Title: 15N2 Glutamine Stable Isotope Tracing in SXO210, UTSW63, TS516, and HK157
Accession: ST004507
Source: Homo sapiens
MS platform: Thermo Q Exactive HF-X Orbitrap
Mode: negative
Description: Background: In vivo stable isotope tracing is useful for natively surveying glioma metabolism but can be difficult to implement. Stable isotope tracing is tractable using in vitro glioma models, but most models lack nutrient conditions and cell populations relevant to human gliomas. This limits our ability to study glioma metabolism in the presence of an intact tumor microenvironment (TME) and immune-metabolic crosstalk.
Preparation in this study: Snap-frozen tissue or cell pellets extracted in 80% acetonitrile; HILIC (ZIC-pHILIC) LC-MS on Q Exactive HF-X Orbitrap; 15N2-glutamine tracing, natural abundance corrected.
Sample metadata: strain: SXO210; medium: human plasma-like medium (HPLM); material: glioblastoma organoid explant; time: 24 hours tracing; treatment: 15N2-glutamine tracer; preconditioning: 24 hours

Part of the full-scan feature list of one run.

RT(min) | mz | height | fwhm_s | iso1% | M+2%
6.46 | 250.922 | 5.4e4 | 13 | - | -
6.48 | 115.040 | 7.6e5 | 316 | - | -
6.48 | 109.041 | 1.8e5 | 7 | - | -
6.48 | 119.059 | 1.4e5 | 9 | - | -
6.48 | 152.002 | 1.0e5 | 12 | - | -
6.48 | 410.987 | 6.7e4 | 17 | - | -
6.48 | 202.029 | 5.7e4 | 42 | - | -
6.50 | 282.084 | 1.2e5 | 10 | - | -
6.50 | 165.058 | 6.9e4 | 17 | - | -
6.52 | 74.025 | 4.9e5 | 9 | - | -
6.52 | 283.081 | 7.4e4 | 9 | - | -
6.52 | 297.243 | 7.1e4 | 15 | - | -
6.52 | 194.988 | 5.9e4 | 24 | - | -
6.52 | 214.012 | 5.6e4 | 7 | - | -
6.54 | 156.912 | 8.4e4 | 35 | - | -
6.56 | 242.966 | 4.8e5 | 70 | - | -
6.56 | 196.059 | 3.7e5 | 9 | - | -
6.56 | 151.028 | 3.0e5 | 7 | - | -
6.56 | 198.038 | 2.0e5 | 8 | - | -
6.56 | 360.932 | 1.3e5 | 22 | - | -
6.56 | 253.117 | 6.8e4 | 6 | - | -
6.56 | 212.033 | 6.2e4 | 7 | - | -
6.58 | 240.969 | 8.9e5 | 70 | - | -
6.58 | 166.054 | 8.7e5 | 14 | - | -
6.58 | 132.982 | 2.9e5 | 62 | - | -
6.58 | 198.075 | 2.1e5 | 9 | - | -
6.58 | 220.996 | 1.1e5 | 34 | - | -
6.58 | 272.045 | 6.4e4 | 9 | - | -
6.60 | 89.031 | 6.6e4 | 22 | - | -
6.60 | 116.095 | 6.6e4 | 10 | - | -
6.62 | 256.995 | 1.6e5 | 30 | - | -
6.62 | 129.032 | 1.6e5 | 3 | - | -
6.62 | 165.058 | 6.9e4 | 9 | - | -
6.66 | 160.977 | 1.1e5 | 28 | - | -
6.66 | 131.010 | 7.2e4 | 7 | - | -
6.66 | 136.863 | 6.5e4 | 12 | - | -
6.66 | 219.077 | 6.5e4 | 8 | - | -
6.66 | 249.920 | 6.2e4 | 7 | - | -
6.66 | 219.007 | 5.6e4 | 38 | - | -
6.68 | 202.987 | 4.9e5 | 46 | - | -
6.68 | 140.986 | 3.2e5 | 9 | - | -
6.68 | 187.010 | 1.1e5 | 14 | - | -
6.68 | 423.079 | 7.7e4 | 13 | - | -
6.68 | 226.954 | 7.4e4 | 36 | - | -
6.68 | 184.028 | 5.7e4 | 10 | - | -
6.68 | 228.951 | 5.7e4 | 35 | - | -
6.69 | 142.975 | 5.1e5 | 43 | - | -
6.69 | 89.040 | 3.1e5 | 12 | - | -
6.69 | 187.042 | 2.2e5 | 3 | - | -
6.69 | 210.038 | 1.6e5 | 10 | - | -
6.69 | 225.255 | 1.5e5 | 7 | - | -
6.69 | 91.004 | 1.3e5 | 20 | - | -
6.69 | 238.088 | 1.2e5 | 10 | 24 | -
6.69 | 305.079 | 1.1e5 | 7 | - | -
6.69 | 463.013 | 9.6e4 | 14 | - | -
6.69 | 138.987 | 9.2e4 | 36 | - | -
6.69 | 397.043 | 8.7e4 | 12 | - | -
6.69 | 150.017 | 8.4e4 | 8 | - | -
6.69 | 257.058 | 6.8e4 | 13 | - | -
6.69 | 232.924 | 6.6e4 | 8 | - | -
6.69 | 575.060 | 5.8e4 | 6 | - | -
6.69 | 162.077 | 5.7e4 | 22 | - | -
6.71 | 497.172 | 6.4e5 | 8 | 19 | 9
6.71 | 105.020 | 5.7e5 | 5 | - | -
6.71 | 335.068 | 3.9e5 | 12 | 14 | -
6.71 | 114.020 | 3.1e5 | 71 | - | -
6.71 | 275.047 | 3.0e5 | 13 | 12 | -
6.71 | 513.146 | 2.7e5 | 7 | - | -
6.71 | 322.069 | 2.5e5 | 10 | - | -
6.71 | 237.025 | 2.4e5 | 7 | - | -
6.71 | 341.076 | 2.1e5 | 9 | - | -
6.71 | 237.161 | 1.9e5 | 7 | - | -
6.71 | 79.958 | 1.8e5 | 8 | - | -
6.71 | 395.080 | 1.7e5 | 12 | - | -
6.71 | 401.097 | 1.5e5 | 13 | - | -
6.71 | 238.091 | 1.4e5 | 8 | 28 | 62
6.71 | 357.050 | 1.3e5 | 13 | - | -
6.71 | 475.190 | 1.2e5 | 6 | - | -
6.71 | 256.086 | 1.1e5 | 12 | - | -
6.71 | 477.083 | 1.1e5 | 9 | - | -
6.71 | 417.071 | 1.1e5 | 9 | - | -
6.71 | 448.179 | 1.0e5 | 9 | - | -
6.71 | 335.059 | 9.9e4 | 8 | - | -
6.71 | 297.047 | 7.5e4 | 9 | - | -
6.71 | 519.153 | 7.3e4 | 6 | - | -
6.71 | 237.080 | 6.9e4 | 9 | - | -
6.71 | 89.941 | 5.8e4 | 27 | - | -
6.71 | 559.086 | 5.7e4 | 12 | - | -
6.71 | 381.069 | 5.7e4 | 7 | - | -
6.71 | 521.056 | 5.4e4 | 12 | - | -
6.73 | 237.023 | 2.3e5 | 13 | - | -
6.73 | 295.050 | 1.9e5 | 10 | - | -
6.73 | 239.095 | 1.5e5 | 12 | - | -
6.73 | 237.099 | 1.4e5 | 7 | - | -
6.73 | 388.116 | 1.2e5 | 8 | - | -
6.73 | 263.899 | 1.0e5 | 7 | - | -
6.73 | 439.053 | 9.5e4 | 10 | - | -
6.73 | 124.004 | 9.1e4 | 23 | - | -
6.73 | 195.855 | 8.5e4 | 9 | - | -
6.73 | 174.827 | 7.6e4 | 14 | - | -
6.73 | 261.902 | 6.6e4 | 6 | - | -
6.73 | 79.957 | 5.9e4 | 16 | - | -
6.73 | 156.030 | 5.6e4 | 55 | - | -
6.75 | 237.158 | 2.3e5 | 8 | - | -
6.75 | 197.852 | 1.1e5 | 9 | - | -
6.75 | 164.981 | 9.3e4 | 10 | - | -
6.77 | 170.833 | 6.9e5 | 12 | 6 | 45
6.77 | 129.019 | 5.8e5 | 17 | - | -
6.77 | 168.836 | 4.4e5 | 12 | - | -
6.77 | 85.029 | 1.4e5 | 20 | - | -
6.77 | 174.829 | 1.3e5 | 12 | - | -
6.79 | 115.004 | 7.9e5 | 14 | - | -
6.79 | 202.026 | 1.2e5 | 57 | - | -
6.79 | 176.826 | 5.3e4 | 12 | - | -
6.83 | 119.032 | 8.7e4 | 24 | - | -
6.85 | 174.992 | 9.4e5 | 66 | - | -
6.85 | 201.025 | 8.0e5 | 67 | - | -
6.85 | 134.866 | 9.4e4 | 24 | - | -
6.85 | 374.992 | 7.2e4 | 17 | - | -
6.87 | 166.054 | 9.0e5 | 9 | - | -
6.87 | 299.006 | 2.7e5 | 61 | - | -
6.87 | 71.014 | 1.2e5 | 28 | - | -
6.87 | 136.863 | 7.7e4 | 13 | - | -
6.89 | 87.020 | 7.7e4 | 15 | - | -
6.89 | 305.023 | 7.6e4 | 26 | - | -
6.89 | 256.059 | 6.3e4 | 9 | - | -
6.91 | 146.082 | 8.2e5 | 10 | 5 | -
6.91 | 223.020 | 2.4e5 | 45 | - | -
6.91 | 259.013 | 9.7e4 | 9 | - | -
6.91 | 265.030 | 6.4e4 | 9 | - | -
6.91 | 341.016 | 5.5e4 | 7 | - | -
6.92 | 146.046 | 8.0e5 | 7 | - | -
6.92 | 206.103 | 2.5e5 | 9 | - | -
6.92 | 183.027 | 2.1e5 | 8 | - | -
6.92 | 215.033 | 1.7e5 | 14 | - | -
6.92 | 124.991 | 1.6e5 | 10 | - | -
6.92 | 215.023 | 1.2e5 | 11 | - | -
6.92 | 302.122 | 1.1e5 | 9 | - | -
6.92 | 283.029 | 9.4e4 | 15 | - | -
6.92 | 139.038 | 7.3e4 | 7 | - | -
6.92 | 144.030 | 6.8e4 | 15 | - | -
6.94 | 218.022 | 6.8e4 | 11 | - | -
6.94 | 145.027 | 6.7e4 | 5 | - | -
6.94 | 347.034 | 5.7e4 | 8 | - | -
6.96 | 165.058 | 8.8e4 | 6 | - | -
6.96 | 284.051 | 8.6e4 | 10 | - | -
6.96 | 300.026 | 5.9e4 | 16 | - | -
6.98 | 137.035 | 3.0e5 | 7 | - | -
6.98 | 262.070 | 2.5e5 | 10 | 15 | -
6.98 | 202.048 | 1.5e5 | 10 | - | -
6.98 | 212.835 | 8.6e4 | 37 | - | -
6.98 | 103.957 | 5.9e4 | 35 | - | -
6.98 | 239.140 | 5.8e4 | 58 | - | -
7.00 | 102.020 | 4.2e5 | 11 | - | -
7.00 | 141.048 | 1.5e5 | 53 | - | -
7.00 | 157.062 | 1.3e5 | 15 | - | -
7.00 | 278.043 | 9.2e4 | 10 | - | -
7.00 | 208.119 | 7.2e4 | 14 | - | -
7.02 | 222.135 | 4.3e5 | 20 | - | -
7.02 | 201.113 | 1.0e5 | 9 | - | -
7.02 | 157.037 | 6.3e4 | 11 | - | -
7.06 | 124.004 | 6.5e4 | 14 | - | -
7.06 | 426.961 | 6.2e4 | 32 | - | -
7.06 | 163.040 | 6.0e4 | 22 | - | -
7.10 | 328.984 | 1.1e5 | 33 | - | -
7.12 | 83.025 | 2.8e5 | 7 | - | -
7.12 | 122.022 | 1.9e5 | 151 | - | -
7.12 | 127.897 | 1.4e5 | 125 | - | -
7.12 | 232.975 | 1.3e5 | 7 | - | -
7.12 | 197.852 | 9.4e4 | 26 | - | -
7.14 | 87.045 | 4.4e5 | 6 | - | -
7.14 | 141.048 | 8.8e4 | 37 | - | -
7.14 | 214.833 | 7.8e4 | 15 | - | -
7.14 | 136.863 | 7.0e4 | 8 | - | -
7.14 | 82.030 | 6.2e4 | 7 | - | -
7.14 | 442.935 | 6.1e4 | 26 | - | -
7.14 | 141.030 | 5.4e4 | 71 | - | -
7.15 | 89.025 | 4.7e5 | 7 | - | -
7.15 | 184.059 | 7.3e4 | 7 | - | -
7.15 | 195.855 | 6.9e4 | 23 | - | -
7.15 | 102.058 | 6.0e4 | 6 | - | -
7.17 | 99.006 | 5.8e5 | 79 | - | -
7.17 | 181.072 | 5.4e5 | 12 | 6 | -
7.17 | 136.007 | 1.9e5 | 16 | - | -
7.17 | 149.945 | 1.1e5 | 76 | - | -
7.17 | 155.037 | 7.4e4 | 31 | - | -
7.17 | 217.048 | 6.5e4 | 15 | - | -
7.17 | 196.983 | 6.3e4 | 29 | - | -
7.19 | 106.041 | 7.9e5 | 13 | - | -
7.19 | 102.056 | 4.5e5 | 12 | - | -
7.19 | 181.009 | 2.5e5 | 37 | - | -
7.19 | 165.015 | 1.8e5 | 10 | - | -
7.19 | 91.030 | 9.6e4 | 8 | - | -
7.19 | 141.014 | 9.6e4 | 16 | - | -
7.21 | 155.004 | 1.5e5 | 6 | - | -
7.21 | 225.254 | 1.3e5 | 17 | - | -
7.21 | 78.959 | 7.3e4 | 8 | - | -
7.21 | 173.082 | 7.1e4 | 20 | - | -
7.21 | 228.018 | 6.9e4 | 10 | - | -
7.21 | 234.999 | 6.1e4 | 6 | - | -
